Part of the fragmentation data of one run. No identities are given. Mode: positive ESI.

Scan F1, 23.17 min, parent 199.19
180.9928 100
152.9959 24
156.9944 23
82.8697 18
182.0984 18
114.9920 13
143.0970 10
68.9436 10
83.9767 8
122.0731 8
120.8981 8
95.0523 8
139.9485 7
111.0203 7
114.1229 7
163.1118 6
112.0045 6
97.8980 6
158.0474 6
139.0531 5
142.0103 5
72.0798 5
137.9034 4
81.9230 4
94.0131 4
128.1602 3
85.9038 3
125.1636 3
156.1198 3
107.1039 3
126.0432 2
100.9513 2
85.0281 2
145.0857 2
93.1273 2
120.0779 2

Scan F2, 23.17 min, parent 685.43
667.3004 100
641.3693 72
675.9523 41
453.0878 38
383.2984 36
639.8012 33
534.5032 30
668.5680 24
406.9677 23
500.3072 23
515.2703 21
344.8353 21
625.3469 21
566.0654 20
628.9263 19
291.8955 19
543.5555 19
498.2840 18
621.2199 18
626.9537 18
560.4805 16
449.3696 14
649.1862 13
509.2558 13
642.0717 12
589.0378 12
558.4426 12
265.2025 10
528.3819 10
337.9479 10
397.1315 9
318.8684 9
595.1337 8
493.4436 8
429.2958 7
445.2886 7

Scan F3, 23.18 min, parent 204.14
185.9896 100
125.9520 74
204.1379 63
168.0001 49
137.9890 16
189.2177 10
176.1380 5
143.9706 4
162.1026 4
187.2092 4
84.0579 3

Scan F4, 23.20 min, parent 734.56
716.0811 100
631.5032 59
717.5668 33
688.4078 29
535.5634 27
725.3553 25
412.4355 23
489.9015 20
452.4026 18
543.9714 18
689.9111 18
497.6675 17
636.5901 17
680.8390 16
607.0651 16
672.2449 15
662.2406 15
342.1604 13
344.6742 13
654.2347 13
691.6265 12
585.4073 12
579.4934 11
670.8696 11
595.6570 11
594.8655 10
617.2867 9
699.1208 9
319.1083 8
608.2844 7
698.5000 3
469.4167 2

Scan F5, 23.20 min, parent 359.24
341.1276 100
313.1338 16
327.2982 16
316.2634 14
342.1175 13
323.1657 12
331.1751 10
279.0726 9
315.1925 9
314.0089 8
332.1111 7
274.3258 7
285.1964 7
233.0729 7
229.1542 6
303.3298 4
219.1263 4
340.2682 4
280.7957 4
258.0107 4
234.1921 3
301.0402 3
252.2474 3
318.0616 3
201.9323 2
282.1174 2
332.7493 2
198.7634 2
203.1143 2
323.9082 2
151.1747 2
317.2365 2
238.8884 2
224.9478 2
309.1163 2

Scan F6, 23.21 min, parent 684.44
666.6752 100
665.8088 53
625.5826 49
626.2015 46
592.6046 34
639.5760 23
423.1678 21
640.6624 16
289.7678 16
355.0553 13
656.0565 13
557.2527 12
569.4914 10
641.5319 9
370.3674 9
396.4476 7
667.5276 7
529.4594 6
649.3589 6
608.2924 5
549.4448 5
337.3096 4
615.2126 4
653.5834 2

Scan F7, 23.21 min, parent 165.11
148.0052 100
124.0167 48
82.9737 15
147.0947 14
137.1080 12
121.1317 11
109.0565 9
118.9834 7
95.9677 4
97.0110 3
58.9558 2

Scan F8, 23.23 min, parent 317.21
299.0478 100
281.1236 30
271.2091 27
257.1257 15
253.1951 13
275.2004 10
285.2206 8
243.2340 7
171.0572 7
220.1584 6
273.2299 5
197.1985 5
187.1442 5
195.1721 5
300.1197 5
239.0288 4
222.9117 4
261.1053 3
209.1195 3
234.9442 3
297.0695 3
225.2822 3
221.1974 2
247.2028 2
167.1147 2
251.2285 2
145.1910 2
301.0550 2
229.2243 2

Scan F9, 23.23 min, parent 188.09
170.0238 100
126.0554 67
146.1087 22
142.0616 17
128.0324 14
156.0108 10
147.0483 10
84.0100 10
148.1658 6
159.9526 6
145.0541 4
132.0938 4
111.1131 4
130.1745 3
144.1467 3
173.2191 3
118.1486 3
111.9240 3
151.9874 3
127.1135 3
83.0535 3
109.8618 3
158.9810 2

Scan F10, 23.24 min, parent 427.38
409.0414 100
410.0706 43
268.9291 29
383.0885 23
391.1923 16
380.9689 15
399.0096 13
287.0564 12
400.3330 10
301.3277 10
353.0197 10
315.1765 8
410.7066 8
128.9840 7
382.2086 7
292.0757 7
285.7347 6
367.0890 6
363.1692 6
347.1345 5
329.1096 5
310.3769 5
345.1921 4
374.1458 4
277.3304 4
170.9346 4
243.1739 4
371.0595 4
312.3094 4
247.2117 4
326.1888 4
255.2560 4
367.9127 4
386.0473 3
362.2263 3
322.0544 3

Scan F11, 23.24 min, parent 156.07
138.0259 100
114.0020 71
110.0628 31
128.0925 13
73.8745 7
97.0753 7
95.9379 6
115.0938 6
139.1317 6
126.1483 5
72.9246 4
127.1468 4
112.1267 3

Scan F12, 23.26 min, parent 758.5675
741.0234 100
739.9381 75
715.6066 70
421.2200 65
678.2864 56
359.1827 55
607.5321 37
365.9151 31
610.5663 29
411.2904 28
684.3247 27
671.7095 22
570.4459 22
567.4601 22
418.0272 20
252.9668 18
731.4661 16
730.7792 16
665.2029 15
694.3074 13
362.2068 13
346.0397 13
635.8810 10
303.9167 6
698.0834 5
676.1667 4

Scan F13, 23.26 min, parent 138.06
138.0587 100
95.9513 61
119.9334 32
97.0785 24
110.1098 22
121.1084 22
93.1251 6
111.0309 3
82.0446 3
107.9596 3

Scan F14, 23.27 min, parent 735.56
717.3785 100
677.3236 46
675.0200 43
495.1322 38
555.2817 34
705.6688 34
655.3214 29
660.2466 28
257.1792 28
688.8209 25
656.0714 25
600.9575 24
442.0612 24
401.2829 23
631.2763 19
699.3741 19
644.8720 18
466.0872 17
565.5441 16
515.1260 13
706.8618 12
707.4519 12
544.2742 11
656.9598 7
549.3787 6
667.4167 6
692.5000 4
675.6667 3

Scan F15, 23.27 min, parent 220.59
202.0450 100
203.0742 71
178.1753 50
204.1691 46
178.9888 29
191.9719 19
176.9295 18
162.1119 16
174.0126 14
193.2249 10
161.1460 10
175.8813 10
146.0973 9
152.1449 9
124.9255 9
174.8644 9
165.1197 8
191.0116 8
143.1081 7
205.2478 6
151.0576 6
136.0016 6
184.0995 5
180.0367 5
137.9505 4
136.9467 4
150.1630 4
120.0599 4
189.0999 4
88.8998 3
96.9982 3
148.9998 3
109.0402 3
140.9984 3
123.1452 3
206.1106 3

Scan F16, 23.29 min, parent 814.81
754.6240 100
756.1793 62
797.3298 55
760.3127 51
512.4897 50
728.2328 24
755.3898 24
782.7373 22
548.5940 22
799.2597 19
479.3424 14
268.0373 14
564.8679 12
386.9623 12
669.7142 9
648.9433 8
699.2045 5
471.3333 5
425.1667 4
352.2500 2

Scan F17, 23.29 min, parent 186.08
167.9551 100
143.9893 32
126.0237 23
138.0133 12
126.8839 10
140.0423 9
59.9232 9
142.0675 4
158.0813 4
98.1046 4
168.9433 3
124.0980 3
85.0891 3
71.0912 3
101.0007 3
114.0803 2

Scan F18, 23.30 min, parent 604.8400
586.1464 100
586.9867 94
541.1008 31
587.7186 28
568.1592 25
499.1161 25
561.3102 24
533.2333 21
543.3574 21
574.0515 19
557.3401 17
560.1722 17
323.1779 17
569.2685 16
402.1753 15
385.2482 15
366.0586 14
373.0737 14
238.7635 14
531.1658 14
562.3850 13
430.2251 13
559.2238 13
269.1407 12
443.1225 12
312.0604 11
428.9920 11
488.3147 11
504.4916 10
527.0353 10
522.3163 10
453.4960 9
439.9995 9
547.0325 9
454.2097 9
458.2086 9

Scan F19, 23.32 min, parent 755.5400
696.4094 100
695.1669 58
711.5132 43
695.6962 40
572.6151 32
738.1760 27
728.4781 22
727.4721 20
551.0622 18
577.4933 17
317.9703 15
544.9456 15
514.1504 14
737.3187 12
501.3884 11
469.2803 10
595.6755 10
453.3211 10
739.0667 9
531.0711 9
511.3997 8
556.9923 7
673.9201 5
301.0298 5
341.3084 4
410.1410 4
455.2155 3

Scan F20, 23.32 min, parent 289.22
271.0914 100
243.1239 20
261.2347 16
272.1179 14
247.1500 14
230.1124 11
187.0134 9
185.0324 8
229.2477 8
198.9120 8
203.0771 8
246.0655 6
217.0842 6
231.1406 6
201.0589 5
257.1271 5
227.9925 5
245.2364 4
253.0004 4
262.0502 4
208.9768 4
248.2059 4
254.8152 4
218.2490 4
161.0949 3
207.1386 3
244.2212 3
233.0783 3
178.0607 3
210.1709 3
226.0202 2
158.8926 2
215.1240 2
169.1319 2
148.0015 2
241.1732 2

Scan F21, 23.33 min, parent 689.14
671.0598 100
670.1145 67
671.5677 52
645.1589 51
644.3982 50
428.9681 21
484.1678 19
660.7342 19
477.0845 19
215.9342 17
573.0784 16
531.3132 15
601.0780 15
482.9984 15
653.0096 14
566.3440 13
551.2593 13
657.7227 13
507.4566 12
547.5308 11
661.6509 11
652.0313 9
376.8074 9
501.1192 9
598.1201 8
340.0002 8
404.1205 8
635.6141 7
332.0436 7
311.9721 6
570.0540 6
590.2076 5
305.7893 5
539.5459 5
634.4167 3
513.5833 3

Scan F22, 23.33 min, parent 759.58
524.6390 100
714.9480 77
741.9748 75
598.2548 73
741.2441 66
426.9908 64
513.5820 63
698.2614 62
435.3276 62
721.9168 62
585.1658 51
635.5991 48
740.5926 44
723.0986 39
664.1109 29
686.9448 29
642.9545 27
677.5354 26
715.5367 23
403.2772 21
366.9618 19
261.1290 19
421.8012 18
639.2932 16
564.2826 16
479.0833 11
700.7919 10
413.2500 9
702.0000 8
742.5000 6

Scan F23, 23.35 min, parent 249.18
193.0669 100
231.0263 40
207.0074 6
232.1733 6
189.1721 5
220.9873 5
203.0665 5
190.9917 3
136.9753 3
176.0692 3
204.1782 3
190.0580 2
205.0396 2
163.0072 2

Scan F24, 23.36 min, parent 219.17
203.0742 100
201.0838 38
177.0467 18
202.0301 16
191.0480 14
163.0519 12
175.1646 10
176.0584 9
178.0140 8
187.1612 8
173.0408 7
160.9739 6
151.1012 6
182.9330 5
88.9700 5
160.2040 4
145.1450 3
169.1916 3
135.1678 3
109.0320 3
191.9073 2
148.1326 2
167.8964 2
127.0152 2
159.0952 2
68.9706 2

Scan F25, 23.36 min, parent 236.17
180.0941 100
218.0314 56
179.0747 34
208.2057 11
194.0882 10
190.1634 7
195.0262 6
219.0666 6
124.0171 5
192.8577 5
227.1361 5
192.0499 4
221.1553 4
152.0927 4
159.0379 3
177.0011 3
178.0366 2
204.1608 2
94.8907 2
111.9754 2

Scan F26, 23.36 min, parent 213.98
196.1426 100
172.9528 73
172.0723 61
168.1781 35
128.0222 34
158.0803 26
184.2040 24
171.0753 19
144.1613 19
195.2259 17
85.0719 17
155.1101 16
143.1906 15
186.1596 14
87.9822 13
185.1856 13
181.9548 12
116.0908 11
196.8606 11
97.0292 10
130.0202 9
154.1885 9
170.0478 8
108.9027 8
199.1159 8
124.9682 7
152.1850 7
80.9466 6
95.1168 6
169.1800 6
167.0028 6
139.8866 6
150.0629 5
142.0627 5
101.9053 4
119.1180 4

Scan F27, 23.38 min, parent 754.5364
695.3596 100
571.4813 16
737.3986 6
736.3570 5
549.3655 5
502.4152 4
565.4188 4
722.1322 3
469.0661 3
710.0994 3
672.8510 3
487.1577 2
234.1170 2

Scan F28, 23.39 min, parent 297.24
279.0857 100
269.1714 18
280.0031 15
261.0329 15
251.0357 10
255.2869 9
238.1655 9
265.1571 8
233.0782 8
237.1320 6
229.0228 6
225.1319 6
241.0140 5
209.1066 5
154.1025 5
242.1176 5
239.0516 5
267.1586 5
254.2326 4
183.1270 3
274.1268 3
118.0907 3
253.1972 3
252.1811 3
282.1283 3
236.0792 3
280.8604 3
222.8607 2

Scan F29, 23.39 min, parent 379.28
361.1497 100
333.0340 13
362.0219 12
263.1881 7
343.0897 5
351.3171 3
217.0495 3
347.0169 3
320.1318 3
316.8033 3
127.1550 2
335.0211 2
321.0005 2

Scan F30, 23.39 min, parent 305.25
287.0974 100
288.2021 19
245.1746 15
259.1507 14
269.2581 10
260.0949 8
205.0701 8
249.2759 7
286.2582 5
199.1718 5
188.0438 5
277.2517 4
237.0669 4
224.2622 4
174.9954 4
263.0595 4
193.2148 3
290.0925 3
240.0607 3
247.1272 3
293.1044 3
191.1522 3
272.9658 3
203.2387 3
262.3024 3
201.1376 3
189.1823 2
217.1908 2
177.1236 2
231.0550 2
158.9021 2
243.2026 2

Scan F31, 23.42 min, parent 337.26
319.1190 100
301.1523 24
291.1049 15
320.0550 14
305.1942 11
309.1307 7
273.1499 7
294.1294 6
295.2292 6
214.0633 5
293.0743 4
265.3197 4
277.1936 4
278.2155 4
283.0951 4
263.2499 3
279.1777 3
164.9325 3
264.1110 3
209.2382 3
275.2819 3
268.0941 3
320.8772 3
282.2732 3
220.9323 2
296.0571 2
231.1663 2
292.0267 2
237.2936 2
259.2096 2

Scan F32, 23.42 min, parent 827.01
808.1050 100
775.2557 64
827.0209 62
477.9729 48
744.4006 36
768.3370 30
791.1551 24
476.2776 23
358.2211 23
809.2130 22
501.1947 22
767.4921 22
519.9138 21
375.2769 18
703.1979 17
782.4714 16
725.1973 15
696.7990 14
780.3661 13
369.7066 12
667.0500 11
727.4682 10
663.2969 9
638.0267 8
446.3617 8
449.0833 6
747.1667 6
783.3745 5

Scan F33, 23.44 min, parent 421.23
321.1560 100
403.1440 40
146.8965 16
221.0185 10
203.0303 8
375.2113 7
377.1885 5
333.1011 5
404.2595 4
222.0300 4
293.0443 3
378.2750 3
305.2418 3
376.1666 3
150.1925 3
385.0584 3
347.2979 2
392.0541 2
334.1636 2
312.8923 2

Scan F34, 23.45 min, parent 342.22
324.1222 100
288.0936 23
174.9971 14
306.2029 8
286.2626 6
314.2360 6
325.0643 5
282.1783 5
154.9220 3
298.1643 3
187.1545 3
296.2821 3
283.0152 3
297.1798 3
219.2329 3
173.0738 2
240.1807 2
283.9599 2
209.1353 2
230.2888 2
119.0492 2

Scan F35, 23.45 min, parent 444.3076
426.1841 100
399.1223 91
427.1531 83
425.6537 16
399.9434 16
408.2512 14
430.2390 14
320.3717 14
425.0605 13
369.8719 12
408.9974 12
397.8319 10
407.4190 10
390.4313 9
297.0303 8
371.4490 7
428.3625 7
384.0194 6
347.2644 6
330.3110 6
412.0317 6
409.9674 6
326.2628 5
288.3079 5
171.9937 5
164.8076 5
356.2000 5
269.1331 5
383.1791 4
198.1657 4
300.3118 4
281.9944 4
295.1471 4
333.2058 3
336.9587 3
308.2670 3

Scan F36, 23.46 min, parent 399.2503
300.0631 100
299.0727 63
383.2641 43
199.0990 38
382.0241 17
200.0115 15
356.1040 11
213.0859 10
272.0495 8
218.1801 7
364.3165 6
317.1476 6
358.1678 5
314.9988 5
330.2786 5
205.1320 5
260.1521 5
256.8873 5
354.0872 5
339.2674 4
280.2323 4
355.2700 4
311.3110 4
214.2566 4
277.1496 3
346.4231 3
226.0259 3
266.1637 3
243.2477 3
325.3835 3
308.2450 3
297.1814 3
293.1949 3
316.2341 3
290.2630 3
273.0025 2

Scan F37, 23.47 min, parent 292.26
219.1395 100
274.1408 30
275.1693 10
246.2261 6
256.0687 5
249.1171 4
251.0465 3
222.0875 3
250.3071 2

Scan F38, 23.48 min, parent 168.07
125.9046 100
149.9093 51
137.9254 50
140.1010 21
109.0342 14
123.9249 14
97.9211 12
125.0474 9
126.9161 9
95.9102 5
107.9704 4
110.1014 4
111.9753 3
147.0118 3
151.0175 3
94.9901 2
83.9078 2
85.0677 2

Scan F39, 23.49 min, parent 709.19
691.2081 100
529.2117 28
635.0593 19
561.4144 18
572.5945 16
690.3610 16
627.1418 14
581.2206 13
549.2813 11
435.3428 10
637.1784 10
355.0345 10
552.0063 9
673.7823 8
619.1966 7
662.2473 7
617.3804 6
589.5247 6
663.6155 5
483.1967 4
681.6346 4
632.4499 4
319.0420 4
381.1199 3

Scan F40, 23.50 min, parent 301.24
283.1183 100
284.1283 13
259.1544 9
241.1895 8
255.1907 7
256.1544 6
258.2269 6
205.1273 5
269.1270 5
273.1055 5
241.9951 4
229.2536 4
243.0733 4
245.1904 3
201.2245 3
175.1685 3
145.1786 3
213.1728 3
256.9456 3
244.1668 3
263.3306 3
185.0134 2
190.2286 2
265.0749 2
90.9633 2
179.0019 2

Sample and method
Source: Spheciospongia vesparium
MS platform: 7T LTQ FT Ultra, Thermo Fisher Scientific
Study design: Dissolved organic matter in reef seawater was profiled to test how sponge metabolism changes its composition. Seawater entering (inhalant) and exiting (exhalent) two Caribbean sponge species was compared with off reef seawater.
Material: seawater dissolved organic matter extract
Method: reverse phase LC, positive ESI, FT-ICR
Setting: near-shore hard bottom reef
Treatment: inhalant reef water
Project: MetaboLights MTBLS281 - GNPS Sponge exhalent seawater contains a unique chemical profile of dissolved organic matter
MassIVE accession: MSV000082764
